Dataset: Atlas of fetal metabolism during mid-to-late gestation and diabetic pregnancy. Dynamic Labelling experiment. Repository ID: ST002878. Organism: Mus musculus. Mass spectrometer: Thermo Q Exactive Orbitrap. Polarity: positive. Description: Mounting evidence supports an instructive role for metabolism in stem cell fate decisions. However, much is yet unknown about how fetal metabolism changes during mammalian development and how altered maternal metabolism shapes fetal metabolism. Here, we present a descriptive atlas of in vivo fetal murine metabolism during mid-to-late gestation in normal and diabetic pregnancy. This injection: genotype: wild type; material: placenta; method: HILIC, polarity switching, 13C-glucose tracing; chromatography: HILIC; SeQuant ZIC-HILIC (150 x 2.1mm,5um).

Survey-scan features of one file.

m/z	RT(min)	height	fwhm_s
163.133	5.51	2.0e4	56
113.109	5.51	1.8e4	23
190.013	5.51	1.6e4	13
175.022	5.51	1.4e4	13
416.027	5.51	1.2e4	56
150.077	5.51	1.1e4	30
113.119	5.51	9.6e3	27
102.128	5.51	8.9e3	30
151.096	5.51	8.5e3	34
100.040	5.51	7.1e3	50
133.061	5.51	6.7e3	13
186.149	5.51	6.1e3	34
140.071	5.51	6.0e3	17
262.164	5.51	5.9e3	24
198.124	5.56	1.1e5	20
282.119	5.56	9.6e4	17
118.082	5.56	9.6e4	20
162.050	5.56	8.2e4	16
81.045	5.56	7.4e4	16
118.083	5.56	6.6e4	20
84.081	5.56	5.9e4	16
196.097	5.56	4.4e4	20
158.045	5.56	4.3e4	17
175.071	5.56	3.9e4	17
96.081	5.56	3.7e4	16
500.296	5.56	3.6e4	16
109.076	5.56	3.6e4	36
112.108	5.56	3.4e4	56
154.134	5.56	3.2e4	20
121.032	5.56	3.2e4	17
197.053	5.56	2.2e4	13
304.175	5.56	2.2e4	17
244.111	5.56	1.9e4	13
356.217	5.56	1.8e4	16
106.087	5.56	1.7e4	56
422.183	5.56	1.6e4	13
174.076	5.56	1.5e4	17
257.074	5.56	1.5e4	16
445.137	5.56	1.5e4	17
373.137	5.56	1.4e4	13
120.093	5.56	1.3e4	17
98.985	5.56	1.3e4	13
141.091	5.56	1.2e4	37
159.113	5.56	1.1e4	50
226.180	5.56	9.1e3	56
380.173	5.56	8.9e3	20
109.065	5.56	8.4e3	40
111.117	5.56	8.4e3	34
88.040	5.56	7.9e3	20
224.127	5.56	7.1e3	27
158.117	5.62	4.3e4	47
237.143	5.62	4.1e4	16
260.196	5.62	3.9e4	19
212.108	5.62	3.8e4	53
278.123	5.62	2.1e4	13
155.010	5.62	2.0e4	13
167.154	5.62	2.0e4	19
196.063	5.62	1.5e4	13
119.092	5.62	1.5e4	20
212.127	5.62	1.4e4	46
145.105	5.62	1.3e4	20
717.387	5.62	1.2e4	16
124.112	5.62	9.7e3	34
128.107	5.62	8.8e3	34
205.090	5.62	6.2e3	17
88.076	5.67	9.0e4	16
288.202	5.67	7.6e4	23
146.117	5.67	4.2e4	16
262.091	5.67	4.0e4	13
259.128	5.67	3.3e4	16
119.084	5.67	2.6e4	29
177.087	5.67	1.9e4	29
145.097	5.67	1.2e4	13
515.986	5.67	1.0e4	42
108.081	5.67	7.8e3	37
79.024	5.67	5.5e3	23
95.086	5.72	8.6e4	39
90.092	5.72	7.8e4	66
194.102	5.72	3.3e4	20
116.143	5.72	3.2e4	13
188.092	5.72	2.3e4	19
125.096	5.72	1.0e4	37
246.094	5.78	1.1e5	16
130.159	5.78	1.0e5	39
206.102	5.78	6.4e4	19
457.190	5.78	5.6e4	26
227.123	5.78	4.0e4	16
252.114	5.78	3.6e4	16
215.139	5.78	2.9e4	16
435.207	5.78	2.2e4	22
292.035	5.78	2.1e4	32
212.122	5.78	2.0e4	16
113.109	5.78	1.8e4	16
98.097	5.78	1.7e4	56
240.095	5.78	1.7e4	16
378.132	5.78	1.6e4	13
290.268	5.78	1.5e4	56
201.087	5.78	1.3e4	19
160.034	5.83	6.7e4	16
218.113	5.83	5.1e4	19
498.279	5.83	2.3e4	16
156.102	5.83	1.6e4	22
517.167	5.83	1.5e4	13
371.121	5.83	1.0e4	13
246.108	5.83	8.8e3	13
202.107	5.83	6.7e3	13
96.045	5.83	6.5e3	19
116.077	5.88	8.2e4	13
322.054	5.88	7.4e4	19
176.092	5.88	4.6e4	16
175.057	5.88	4.2e4	19
117.077	5.88	4.1e4	16
122.081	5.88	3.3e4	16
120.084	5.88	3.1e4	16
126.103	5.88	2.5e4	13
256.048	5.88	2.0e4	13
98.060	5.88	2.0e4	19
107.071	5.88	1.5e4	56
198.112	5.88	1.2e4	56
208.082	5.88	1.2e4	13
247.128	5.88	1.0e4	29
126.091	5.94	5.2e4	22
316.095	5.94	3.5e4	16
211.105	5.94	2.8e4	13
245.106	5.94	1.5e4	22
252.144	5.94	1.3e4	56
131.162	5.94	1.2e4	26
401.246	5.94	8.2e3	50
97.065	5.94	6.9e3	50
163.075	5.94	6.0e3	43
174.149	5.99	1.1e5	16
226.044	5.99	1.0e5	13
231.170	5.99	9.9e4	13
152.070	5.99	6.2e4	16
261.144	5.99	5.9e4	16
217.118	5.99	3.2e4	13
243.133	5.99	3.1e4	10
125.071	5.99	1.6e4	56
110.060	5.99	1.2e4	56
134.081	6.04	8.8e4	13
102.092	6.04	7.4e4	32
786.162	6.04	7.2e4	13
229.118	6.04	5.6e4	13
258.133	6.04	3.9e4	13
128.071	6.04	3.3e4	13
85.028	6.30	1.1e5	12
385.128	6.44	1.1e5	9
274.187	6.44	6.7e4	9
212.104	6.49	8.4e4	13
109.101	6.49	5.9e4	413
247.078	6.49	3.9e4	13
246.108	6.49	2.6e4	13
246.133	6.49	2.5e4	13
131.081	6.49	2.1e4	13
113.109	6.49	1.7e4	39
87.044	6.55	1.1e5	22
269.039	6.55	1.0e5	13
180.087	6.55	9.6e4	16
137.046	6.55	7.7e4	16
228.053	6.55	4.8e4	10
270.119	6.55	4.2e4	20
98.985	6.55	3.9e4	10
80.948	6.55	3.9e4	13
111.044	6.55	3.7e4	10
190.107	6.55	3.6e4	39
163.060	6.55	3.5e4	10
192.050	6.55	3.2e4	20
174.040	6.55	3.2e4	10
204.086	6.55	3.1e4	29
472.239	6.55	3.1e4	16
309.041	6.55	3.1e4	10
344.090	6.55	3.0e4	13
112.108	6.55	2.8e4	36
170.096	6.55	2.4e4	39
212.115	6.55	2.3e4	26
163.071	6.55	1.9e4	13
220.133	6.55	1.8e4	29
163.133	6.55	1.8e4	33
391.959	6.55	1.3e4	13
111.081	6.55	9.3e3	33
119.084	6.55	8.1e3	16
140.070	6.55	7.9e3	33
151.112	6.55	7.5e3	16
204.098	6.60	1.0e5	13
211.088	6.60	7.9e4	16
276.144	6.60	7.9e4	13
204.123	6.60	5.8e4	61
292.035	6.60	4.7e4	16
210.097	6.60	4.4e4	16
144.065	6.60	3.3e4	36
222.097	6.60	2.5e4	29
173.117	6.60	2.0e4	33
228.107	6.60	1.9e4	16
294.032	6.60	1.8e4	13
186.076	6.60	1.8e4	29
172.097	6.60	1.8e4	33
230.113	6.60	1.7e4	16
161.096	6.60	1.6e4	36
213.123	6.60	1.5e4	33
212.128	6.60	1.5e4	33
226.107	6.60	1.4e4	16
188.128	6.60	1.4e4	29
256.091	6.60	1.3e4	13
218.989	6.60	1.2e4	13
159.076	6.60	1.2e4	29
434.037	6.60	1.0e4	13
117.074	6.60	9.3e3	23
226.180	6.60	8.8e3	26
124.051	6.60	8.3e3	33
391.283	6.60	8.2e3	16
139.075	6.60	6.8e3	13
127.050	6.66	7.7e4	16
149.128	6.66	2.9e4	13
239.149	6.66	2.6e4	16
270.127	6.66	1.9e4	23
98.097	6.66	1.5e4	36
422.105	6.66	1.3e4	13
396.915	6.66	1.3e4	16
186.087	6.66	1.2e4	16
143.081	6.66	1.2e4	26
384.220	6.66	1.1e4	33
187.071	6.66	9.6e3	13
146.117	6.71	1.1e5	10
406.131	6.71	9.3e4	20
202.068	6.71	5.2e4	23
124.087	6.71	4.8e4	42
275.134	6.71	2.3e4	16
138.055	6.71	2.2e4	33
405.198	6.71	2.1e4	33
212.065	6.71	2.1e4	16
123.055	6.71	1.9e4	33
117.066	6.71	1.7e4	33
116.107	6.71	1.7e4	29
230.121	6.71	1.5e4	33
241.129	6.77	9.3e4	16
244.048	6.77	8.7e4	13
266.030	6.77	7.6e4	13
132.102	6.77	5.2e4	19
288.012	6.77	4.4e4	13
286.139	6.77	4.1e4	19
223.081	6.77	4.1e4	23
322.106	6.77	3.6e4	13
174.112	6.77	2.6e4	13
195.088	6.77	1.7e4	33
158.117	6.77	1.5e4	33
208.088	6.77	1.5e4	20
168.096	6.77	1.4e4	26
127.039	6.77	1.4e4	29
187.060	6.77	1.3e4	13
169.049	6.77	1.1e4	16
193.082	6.77	1.1e4	16
143.039	6.77	1.0e4	26
183.043	6.77	9.4e3	13
111.117	6.77	9.1e3	33
617.217	6.77	7.9e3	16
119.086	6.77	7.8e3	23
164.029	6.82	1.2e5	13
240.117	6.82	9.8e4	16
310.120	6.82	9.7e4	16
90.055	6.82	8.8e4	19
162.076	6.82	8.1e4	33
216.086	6.82	6.7e4	13
261.137	6.82	6.5e4	13
257.124	6.82	5.9e4	13
285.128	6.82	5.9e4	13
134.072	6.82	5.7e4	13
219.097	6.82	4.0e4	16
320.073	6.82	3.7e4	13
154.047	6.82	2.7e4	13
205.118	6.82	2.2e4	13
145.049	6.82	2.1e4	33
136.062	6.82	2.1e4	36
135.076	6.82	2.0e4	10
246.097	6.82	1.9e4	23
244.074	6.82	1.7e4	29
126.055	6.82	9.9e3	23
339.344	6.82	9.1e3	26
117.102	6.82	7.5e3	20
188.103	6.87	9.8e4	16
252.144	6.87	8.1e4	16
237.107	6.87	7.1e4	16
264.107	6.87	6.5e4	26
174.076	6.87	5.2e4	13
121.028	6.87	4.7e4	16
423.182	6.87	3.5e4	29
187.107	6.87	3.2e4	19
173.092	6.87	2.7e4	13
125.071	6.87	2.6e4	20
232.081	6.87	2.4e4	13
198.043	6.87	2.3e4	16
332.074	6.87	2.2e4	13
128.071	6.87	2.1e4	33
384.149	6.87	2.0e4	26
502.274	6.87	1.9e4	13
98.060	6.87	1.9e4	16
126.091	6.87	1.7e4	33
315.079	6.87	1.6e4	10
157.097	6.87	1.4e4	29
123.081	6.87	1.2e4	33
245.113	6.87	1.0e4	33
170.081	6.87	1.0e4	29
142.123	6.87	9.9e3	29
189.123	6.87	9.3e3	26
123.117	6.87	9.3e3	19
123.044	6.87	8.8e3	23
89.060	6.87	8.4e3	33
371.023	6.87	8.2e3	19
354.076	6.93	9.2e4	16
219.047	6.93	9.2e4	13
144.982	6.93	6.5e4	29
174.087	6.93	6.3e4	16
401.213	6.93	5.2e4	16
212.108	6.93	5.1e4	33
247.128	6.93	4.6e4	16
167.034	6.93	3.9e4	16
197.044	6.93	3.8e4	13
565.164	6.93	3.2e4	13
146.081	6.93	3.0e4	20
176.092	6.93	2.4e4	13
161.092	6.93	2.3e4	13
97.029	6.93	1.7e4	36
107.071	6.93	1.6e4	33
175.090	6.93	1.5e4	16
227.102	6.93	1.4e4	29
212.075	6.93	1.4e4	19
74.097	6.93	1.3e4	36
366.209	6.93	1.2e4	33
366.138	6.93	1.2e4	26
112.118	6.93	1.2e4	26
141.091	6.93	1.2e4	33
196.081	6.93	1.1e4	29
139.123	6.93	9.1e3	23
255.091	6.93	9.0e3	26
110.060	6.93	8.9e3	33
125.096	6.93	8.5e3	26
84.081	6.93	8.0e3	33
156.070	6.98	1.0e5	13
106.087	6.98	4.7e4	16
307.025	6.98	3.9e4	13
158.154	6.98	3.9e4	44
241.029	6.98	3.8e4	13
250.150	6.98	2.8e4	13
146.980	6.98	2.8e4	25
209.073	6.98	2.3e4	20
419.314	6.98	2.0e4	39
308.090	6.98	1.4e4	20
183.101	6.98	8.7e3	33
219.134	7.04	8.8e4	13
111.055	7.04	6.6e4	16
231.145	7.04	4.0e4	13
114.055	7.09	8.5e4	12
199.120	7.09	4.6e4	18
469.196	7.14	1.1e5	18
98.984	7.14	8.7e4	18
71.073	7.14	8.2e4	15
110.069	7.14	3.7e4	28
98.983	7.19	1.1e5	12
86.096	7.19	9.2e4	15
72.056	7.19	9.1e4	15
71.072	7.19	4.6e4	15
240.099	7.19	4.4e4	12
253.032	7.23	7.7e4	15
90.092	7.23	7.3e4	153
81.018	7.23	6.6e4	322
83.061	7.23	5.3e4	34
231.093	7.23	4.8e4	12
98.985	7.23	4.5e4	15
127.033	7.28	1.1e5	12
130.159	7.34	1.0e5	264
170.057	7.34	6.0e4	22
398.032	7.39	1.1e5	13
273.018	7.39	8.1e4	22
147.068	7.39	6.0e4	16
272.079	7.39	5.4e4	16
112.039	7.39	3.7e4	16
130.058	7.39	3.1e4	16
147.066	7.39	2.7e4	16
225.053	7.39	1.8e4	13
331.110	7.45	6.9e4	13
358.163	7.45	5.7e4	16
367.149	7.45	3.8e4	16
177.123	7.45	2.0e4	13
152.031	7.50	9.9e4	13
131.047	7.50	8.7e4	16
191.040	7.50	6.9e4	13
185.032	7.50	3.2e4	13
128.082	7.50	3.0e4	13
225.123	7.50	2.7e4	16
940.882	7.50	2.4e4	13
294.061	7.50	1.5e4	13
219.174	7.50	9.9e3	19
206.048	7.50	9.7e3	13
278.124	7.55	5.3e4	19
392.033	7.55	5.0e4	13
330.094	7.55	4.5e4	22
127.087	7.55	3.8e4	16
941.088	7.55	2.7e4	22
112.116	7.55	2.7e4	90
941.283	7.55	2.4e4	26
941.183	7.55	2.0e4	29
